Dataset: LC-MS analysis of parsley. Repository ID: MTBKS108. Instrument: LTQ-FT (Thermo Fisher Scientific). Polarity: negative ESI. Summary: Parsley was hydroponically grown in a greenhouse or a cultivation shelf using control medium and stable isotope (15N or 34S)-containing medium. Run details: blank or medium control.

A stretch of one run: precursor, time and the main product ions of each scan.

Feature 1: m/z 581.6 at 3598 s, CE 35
strong (>30%): 563.0 538.2 535.1 486.2 381.1
medium (5-30%): 563.8 553.6 545.7 531.7 515.0 513.7 509.3 506.9 450.2 446.6 433.2 431.4 393.3 382.0 375.3 330.9 281.0

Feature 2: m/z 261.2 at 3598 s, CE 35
strong (>30%): 243.1
weak (<5%): 245.2 217.1

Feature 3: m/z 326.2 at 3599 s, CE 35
strong (>30%): 183.1
medium (5-30%): 326.3 308.2 281.2 262.3 199.0 197.9 185.0 184.1
weak (<5%): 296.1 283.0 282.0 280.1 265.5 253.2 227.2 215.1 200.0 170.1

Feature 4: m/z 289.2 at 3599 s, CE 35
strong (>30%): 271.3
medium (5-30%): 270.7
weak (<5%): 273.2 245.0

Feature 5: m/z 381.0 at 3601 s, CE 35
strong (>30%): 381.0 363.3 362.3 361.0 337.3 168.9
medium (5-30%): 353.2 346.0 345.3 341.2 335.6 327.5 323.1 319.3 316.3 300.4 268.8 230.9 225.1 198.7 164.2 153.1

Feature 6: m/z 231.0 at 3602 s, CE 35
strong (>30%): 213.2 212.2 184.8
medium (5-30%): 211.3 204.0 203.1 187.2 181.1 169.2 156.9 152.1 140.1 139.2 133.1 129.2 110.1 99.1
weak (<5%): 195.2 191.3 171.3 166.9 75.0

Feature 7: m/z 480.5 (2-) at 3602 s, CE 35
strong (>30%): 463.3 462.0 452.8 444.7 437.4 435.1 433.9 407.1 393.0 331.0 281.0 168.9
medium (5-30%): 461.1 439.1 413.1 410.0 408.6 392.3 352.2 334.9 333.0 219.2

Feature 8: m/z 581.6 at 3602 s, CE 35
strong (>30%): 564.1 554.5 535.2 520.2 496.6 381.0 331.0 325.4 318.9 318.3 281.3
medium (5-30%): 563.1 561.0 545.1 537.5 501.4 466.0 445.1 431.4 401.3 395.0 230.2

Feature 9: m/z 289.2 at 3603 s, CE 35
strong (>30%): 271.2
weak (<5%): 273.3 245.1 229.0

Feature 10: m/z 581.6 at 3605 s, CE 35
strong (>30%): 563.9 562.9 545.1 537.4 535.0 523.4 493.5 485.2 473.3 381.0 274.9
medium (5-30%): 552.5 549.0 538.2 536.3 535.6 522.2 518.6 514.3 513.1 509.5 444.6

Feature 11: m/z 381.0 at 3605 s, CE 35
strong (>30%): 365.0 363.2 362.3 361.2 335.2
medium (5-30%): 381.3 353.4 345.2 344.1 337.1 312.1 307.1 302.0 293.5 285.1 271.2 246.3 199.4 195.1 181.1 179.1 168.9

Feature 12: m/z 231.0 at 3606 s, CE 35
strong (>30%): 213.1 187.0
medium (5-30%): 214.1 212.1 211.2 195.1 189.1 185.0 175.8 172.9 171.0 169.1 167.0 162.9 151.1 148.8 125.2 123.0
weak (<5%): 181.2

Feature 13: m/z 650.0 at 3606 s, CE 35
strong (>30%): 641.3 618.7 613.9 605.3 604.4 603.7
medium (5-30%): 631.1 622.9 617.8 610.0 608.5 589.1 581.5 564.4 515.3 513.3 491.2 486.3 466.1 423.6 286.1 272.0

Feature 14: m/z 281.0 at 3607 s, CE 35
strong (>30%): 265.2 263.1 236.9
medium (5-30%): 272.0 264.5 253.0 252.3 244.9 234.9 225.0 221.9 210.4 200.9 193.2 177.3
weak (<5%): 237.6 201.9 196.7 181.0 139.3 121.1 93.0

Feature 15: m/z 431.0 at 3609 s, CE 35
strong (>30%): 413.1 389.2 386.6 385.3 343.2 281.1 179.1 168.7
medium (5-30%): 426.2 412.1 411.0 399.3 387.3 371.3 370.3 361.3 337.5 329.3 328.2 317.5 284.7 244.3

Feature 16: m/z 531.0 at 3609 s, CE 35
strong (>30%): 512.8 495.4 494.3 487.3 486.5 485.2 420.4 281.1
medium (5-30%): 521.7 514.0 490.7 471.4 468.1 462.2 457.2 446.7 434.3 381.1 331.0 269.1 229.2 169.2

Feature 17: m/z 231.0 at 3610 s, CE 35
strong (>30%): 213.1
medium (5-30%): 230.9 215.2 213.7 211.1 200.1 187.0 185.3 181.3 176.1 170.8 169.2 167.4 162.6 152.9 151.0 127.1 123.0 110.9 73.0 68.9
weak (<5%): 173.1

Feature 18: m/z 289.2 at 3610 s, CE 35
strong (>30%): 271.2
weak (<5%): 273.3

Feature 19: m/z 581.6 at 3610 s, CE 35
strong (>30%): 563.3 537.3 535.0 496.9 381.1
medium (5-30%): 565.6 563.9 547.6 542.2 535.9 527.1 526.2 522.4 520.2 517.0 508.0 485.4 457.1 429.3 395.0 331.2 313.6

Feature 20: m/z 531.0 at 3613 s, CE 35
strong (>30%): 512.8 485.3 438.4
medium (5-30%): 514.1 513.4 495.4 491.1 487.2 486.2 472.1 456.8 443.2 435.3 431.6 419.5 418.2 359.3 331.2 301.0 281.1 277.1 169.1

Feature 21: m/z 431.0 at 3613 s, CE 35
strong (>30%): 413.2 412.0 387.1 385.9 385.2 371.0 281.2 169.0
medium (5-30%): 416.2 395.1 393.9 390.0 389.2 367.1 365.4 362.7 355.3 332.2 275.4 271.5 231.1 218.9

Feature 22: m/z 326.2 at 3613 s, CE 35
strong (>30%): 326.4 184.1 182.9
medium (5-30%): 308.4 307.5 283.1 282.1 261.2 199.0 198.0 185.1
weak (<5%): 270.2 267.0 264.4 262.3 253.5 249.1 239.2 199.9 186.2

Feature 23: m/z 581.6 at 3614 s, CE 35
strong (>30%): 581.7 563.1 561.8 545.2 537.3 535.1 523.6 521.1 497.1 492.6 491.0 380.9
medium (5-30%): 573.1 566.8 557.8 547.1 502.3 500.9 494.9 397.3 310.9 308.2

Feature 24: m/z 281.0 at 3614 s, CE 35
strong (>30%): 265.2 263.1 237.1
medium (5-30%): 266.1 247.7 238.2 235.0 217.2 197.2 119.9
weak (<5%): 281.1 261.3 252.9 227.0 223.0 218.7 213.1 211.9 171.2 144.6 99.0 96.9

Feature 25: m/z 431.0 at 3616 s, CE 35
strong (>30%): 413.2 412.5 386.2 385.3 384.5 373.3
medium (5-30%): 431.2 411.3 409.9 399.3 397.2 394.0 389.3 387.1 371.1 363.2 351.3 345.5 257.1 215.7 169.1 145.1

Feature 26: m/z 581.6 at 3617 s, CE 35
strong (>30%): 563.2 560.9 536.7 535.2 523.4 513.3 485.3 331.1
medium (5-30%): 563.8 549.0 545.2 543.9 537.5 535.9 519.6 517.2 493.8 395.0 370.4 361.6 283.0 281.2

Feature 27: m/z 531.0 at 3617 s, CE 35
strong (>30%): 515.2 513.7 512.4 487.3 486.6 485.3 473.4 471.0 434.3 402.8 381.0 331.0 329.1 281.0 218.9
medium (5-30%): 517.1 510.8 392.2 355.1 301.4 242.4 219.7

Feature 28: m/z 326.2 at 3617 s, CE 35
strong (>30%): 184.0 183.0
medium (5-30%): 326.2 309.2 308.2 307.3 282.1 198.4 185.1
weak (<5%): 296.1 267.1 261.3 258.9 241.1 240.1 239.3 225.2 200.2 197.1 194.0 171.0 170.2

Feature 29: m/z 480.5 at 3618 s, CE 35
strong (>30%): 471.5 462.4 461.3 445.5 444.3 442.3 436.1 435.3 434.4 421.4 409.9 406.2 400.0 384.3 331.2 321.3 281.1 226.1
medium (5-30%): 436.9 413.1 332.9 266.2

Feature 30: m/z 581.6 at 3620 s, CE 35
strong (>30%): 572.6 563.1 551.1 537.5 535.8 523.4 517.4 515.1 506.8 501.2 461.0 439.7 431.0 381.0 281.1 269.0
medium (5-30%): 538.3 519.9 507.7 454.4 429.6 291.1

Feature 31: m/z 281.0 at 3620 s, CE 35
strong (>30%): 265.1 263.2 237.2
medium (5-30%): 262.0 261.1 238.9 236.0 234.9 221.0 177.1
weak (<5%): 245.1 219.4 213.0 179.0 144.9 123.0 99.3

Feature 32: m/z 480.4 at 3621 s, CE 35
strong (>30%): 463.8 462.5 445.3 444.1 437.1 436.1 401.3 392.2 328.1 292.2 281.0 227.7 219.0 212.9
medium (5-30%): 464.5 463.1 421.2 409.0 357.5 331.3 325.9 319.2

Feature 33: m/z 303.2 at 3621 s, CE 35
strong (>30%): 285.3
medium (5-30%): 259.0
weak (<5%): 287.2 241.1 228.8 147.0

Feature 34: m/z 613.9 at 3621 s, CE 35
strong (>30%): 613.8 595.4 578.3 568.1 554.9 333.1
medium (5-30%): 604.4 594.3 593.4 570.6 569.4 563.5 529.8 526.4 463.5 458.2 450.4 416.5 400.2 391.1 364.2 256.0

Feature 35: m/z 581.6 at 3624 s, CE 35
strong (>30%): 535.1 490.6
medium (5-30%): 578.6 566.9 563.9 546.2 541.0 538.7 537.2 535.9 515.5 513.1 512.0 505.5 494.8 492.8 485.1 465.4 444.0 437.9 348.9 213.2

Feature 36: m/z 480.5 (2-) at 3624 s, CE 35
strong (>30%): 463.4 443.4 436.5 435.5 434.9 410.3 393.1 379.3 331.1 317.2 281.0 278.0 256.2 244.8 169.0
medium (5-30%): 452.6 421.2 417.2 413.0 344.2 298.1 153.1

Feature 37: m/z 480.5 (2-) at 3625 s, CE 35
strong (>30%): 463.2 461.8 460.4 444.3 437.0 435.9 434.9 433.7 421.5 416.5 331.1 281.1 169.1
medium (5-30%): 480.2 458.4 452.5 445.6 441.2 423.6 380.2 367.2 349.0

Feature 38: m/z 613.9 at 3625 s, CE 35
strong (>30%): 604.4 595.5 593.4 590.3 573.0 568.1 567.4 555.0 394.5 253.0
medium (5-30%): 607.8 596.7 556.3 554.3 553.6 546.4 545.3 465.3 450.6 393.4 317.5 173.0

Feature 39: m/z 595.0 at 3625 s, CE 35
strong (>30%): 531.1
medium (5-30%): 585.9 581.0 577.2 576.2 557.9 549.0 535.2 515.6 341.1
weak (<5%): 575.0 550.6 549.8 548.4 537.3 520.4 504.4 469.3 325.3 278.2 275.3 230.0

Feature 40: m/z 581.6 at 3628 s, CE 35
strong (>30%): 563.3 562.2 545.3 537.2 536.0 523.5 507.3 501.5 465.4 448.9 428.9 333.5 281.0
medium (5-30%): 560.8 543.9 535.0 517.3 436.3 392.9 387.0 381.3 379.4

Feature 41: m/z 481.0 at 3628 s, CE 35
strong (>30%): 481.0 464.2 462.9 461.2 445.2 437.2 435.3 434.2 419.3 417.2 413.1 411.9 410.0 367.1 331.1 325.5 317.0 310.9 168.9
medium (5-30%): 431.2 255.0 245.3

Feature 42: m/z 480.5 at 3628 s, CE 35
strong (>30%): 451.5 450.2 444.9 436.0 435.2 420.2 394.3 384.0 346.4 281.1 280.1 169.1
medium (5-30%): 465.1 461.1 436.8 412.3 411.2 408.9 400.9 365.2 279.2 258.1

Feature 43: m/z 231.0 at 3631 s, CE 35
strong (>30%): 213.2 187.1
medium (5-30%): 231.2 215.3 212.1 211.0 201.1 189.2 186.2 185.0 174.0 173.0 171.0 170.3 169.2 163.2 159.3 148.0 143.2 125.1 103.0 83.0

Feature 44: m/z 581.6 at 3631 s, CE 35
strong (>30%): 573.5 572.2 562.7 536.8 535.1 523.2 522.3 519.6 517.6 514.2 507.7 505.4 483.1 470.1 460.3 444.9 433.5 399.1 330.9 281.3 254.9 243.2

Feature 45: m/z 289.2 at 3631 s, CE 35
strong (>30%): 271.2
weak (<5%): 273.2

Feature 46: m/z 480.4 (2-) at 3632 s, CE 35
strong (>30%): 464.3 461.1 441.2 437.0 435.9 435.2 421.2 358.9 331.1 281.0
medium (5-30%): 463.3 449.4 446.9 445.1 422.2 418.4 410.2 381.2 325.1 305.3 221.4 169.1

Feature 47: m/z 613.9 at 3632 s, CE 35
strong (>30%): 595.4 593.3 556.6 553.3 546.2 539.3
medium (5-30%): 596.4 594.0 578.1 567.6 555.3 552.0 551.2 533.8 530.2 514.0 506.2 483.7 447.8 351.1 341.3 265.0

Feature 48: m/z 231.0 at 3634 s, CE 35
strong (>30%): 213.0 187.1 87.1
medium (5-30%): 231.3 215.8 211.1 203.0 201.1 195.0 175.2 170.9 169.2 127.8 92.9
weak (<5%): 212.3 184.5 143.1 107.1 72.7

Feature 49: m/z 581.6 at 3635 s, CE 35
strong (>30%): 545.8 543.4 535.8 535.1 527.5 508.0 436.0
medium (5-30%): 579.0 563.6 562.1 553.8 544.9 523.3 512.9 496.2 468.2 457.2 445.7 369.2 352.4 330.9 280.9

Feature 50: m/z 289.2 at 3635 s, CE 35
strong (>30%): 271.2
weak (<5%): 269.0

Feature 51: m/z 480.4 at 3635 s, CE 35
strong (>30%): 462.3 460.0 436.4 435.5 331.1 281.0
medium (5-30%): 471.4 465.2 464.0 463.1 450.3 444.3 442.0 434.1 406.5 384.9 364.6 354.6 330.2 245.2 219.0 168.9

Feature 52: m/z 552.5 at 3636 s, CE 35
strong (>30%): 534.0 456.3 221.9
medium (5-30%): 537.2 535.4 534.8 530.7 516.4 514.1 507.3 498.9 485.1 484.0 480.2 468.1 467.2 461.1 454.5 447.2 428.2 410.2 219.9

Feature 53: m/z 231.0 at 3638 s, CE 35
strong (>30%): 213.0
medium (5-30%): 215.3 191.2 187.2 185.0 184.1 172.9 171.2 169.4 159.0 154.9 143.1 129.1 111.0 83.0 73.0
weak (<5%): 186.3 99.0

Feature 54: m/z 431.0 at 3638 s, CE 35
strong (>30%): 413.4 391.1 281.0 168.9
medium (5-30%): 412.1 411.2 402.8 387.1 386.0 385.1 372.2 371.2 366.9 357.3 334.2 329.1 327.0 315.3 313.4 285.0 194.1 177.0

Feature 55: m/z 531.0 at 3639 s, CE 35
strong (>30%): 513.2 487.1 485.1 484.0 480.3 441.2 385.3 381.2 378.6 281.0 268.9 217.9 169.0
medium (5-30%): 512.5 486.1 469.5 456.5 451.5 447.1 359.0 327.5 189.2

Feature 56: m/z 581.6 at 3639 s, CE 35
strong (>30%): 564.1 562.9 535.2 523.4 512.9 359.1 281.1
medium (5-30%): 565.8 561.3 555.1 546.2 533.6 521.3 519.3 513.5 501.2 489.9 485.0 430.9 382.0 381.1 331.3

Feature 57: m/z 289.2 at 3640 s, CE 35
strong (>30%): 271.3
medium (5-30%): 273.3 245.3

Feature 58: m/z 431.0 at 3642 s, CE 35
strong (>30%): 386.2 385.1 281.0
medium (5-30%): 415.3 414.4 413.3 412.6 410.9 402.4 397.4 387.1 373.2 371.5 367.2 360.3 342.4 334.2 333.3 298.3 293.9 169.0 155.0

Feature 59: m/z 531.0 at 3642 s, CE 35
strong (>30%): 513.1 494.4 486.5 485.0 443.4 417.3 395.4 331.1 281.2 219.0
medium (5-30%): 531.0 511.0 495.1 491.0 487.4 415.4 412.2 390.2 350.0 273.2 259.3 257.0

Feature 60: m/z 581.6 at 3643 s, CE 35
strong (>30%): 563.1 545.3 381.0
medium (5-30%): 572.4 564.3 562.3 547.3 546.1 540.8 537.0 535.0 518.4 512.7 503.2 486.2 449.1 446.0 382.1 367.7 359.3 309.0 255.2

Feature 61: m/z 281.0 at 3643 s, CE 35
strong (>30%): 265.1 262.9 237.2
medium (5-30%): 281.1 263.5 240.9 239.2 213.1 111.2
weak (<5%): 261.0 253.2 252.4 245.3 235.2 220.9 207.1 201.1 193.1 185.0 182.2 139.1

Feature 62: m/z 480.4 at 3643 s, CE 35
strong (>30%): 464.6 462.8 462.0 459.9 443.8 436.6 434.1 420.1 388.8 363.5 331.1 323.3 281.2 169.1
medium (5-30%): 463.4 453.0 449.1 442.2 413.2 351.6 320.1 231.3

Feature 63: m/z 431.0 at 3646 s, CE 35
strong (>30%): 412.3 394.1 387.0 386.0 385.1 384.2 371.5 281.2 243.4 169.0
medium (5-30%): 413.5 402.5 392.3 388.4 375.2 373.5 329.1 315.1 301.0 282.1 275.1 231.0
